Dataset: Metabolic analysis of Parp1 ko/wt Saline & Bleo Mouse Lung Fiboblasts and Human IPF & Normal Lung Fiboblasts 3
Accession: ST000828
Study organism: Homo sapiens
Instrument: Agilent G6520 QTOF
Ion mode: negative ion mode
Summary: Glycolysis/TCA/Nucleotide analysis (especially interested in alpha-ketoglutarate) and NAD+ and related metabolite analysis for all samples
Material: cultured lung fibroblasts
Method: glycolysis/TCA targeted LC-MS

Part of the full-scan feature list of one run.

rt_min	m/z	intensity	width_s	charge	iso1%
20.87	209.066	4.6e2	29	-	-
20.88	329.921	5.9e2	22	-	-
20.90	198.956	4.9e2	8	-	-
20.91	983.998	9.5e2	8	-	-
20.91	281.246	8.1e2	17	-	-
20.91	121.035	4.8e2	12	-	-
20.91	728.993	4.6e2	49	-	-
20.93	116.971	8.0e2	18	-	-
20.93	260.921	7.1e2	14	-	-
20.93	257.821	4.6e2	32	-	-
20.95	301.010	6.2e2	18	-	-
20.95	176.982	6.1e2	52	-	-
20.95	212.930	5.3e2	70	-	-
20.96	338.897	6.3e2	29	-	-
20.98	909.053	6.2e2	75	-	-
20.98	253.217	5.3e2	6	-	-
20.98	1034.996	4.8e2	33	-	-
20.98	208.068	4.6e2	9	-	-
21.00	364.885	7.5e2	14	-	-
21.00	489.278	7.2e2	55	-	-
21.00	284.270	5.1e2	11	-	-
21.01	310.897	8.2e2	14	-	-
21.01	338.987	6.2e2	9	-	-
21.03	335.901	8.2e2	50	-	-
21.03	313.911	7.6e2	7	-	-
21.05	255.821	6.0e2	35	-	-
21.06	440.871	7.8e2	55	-	-
21.08	227.197	4.8e2	10	-	-
21.10	364.890	7.8e2	7	-	-
21.11	259.922	9.7e2	32	-	-
21.13	503.269	5.9e2	7	-	-
21.15	380.901	5.7e2	7	-	-
21.15	129.090	5.0e2	10	-	-
21.16	378.990	5.9e2	42	-	-
21.18	311.910	8.8e2	27	-	-
21.18	364.885	8.2e2	9	-	-
21.18	121.032	6.6e2	43	-	-
21.18	248.047	4.7e2	13	-	-
21.20	276.929	8.0e2	35	-	-
21.20	329.922	6.3e2	20	-	-
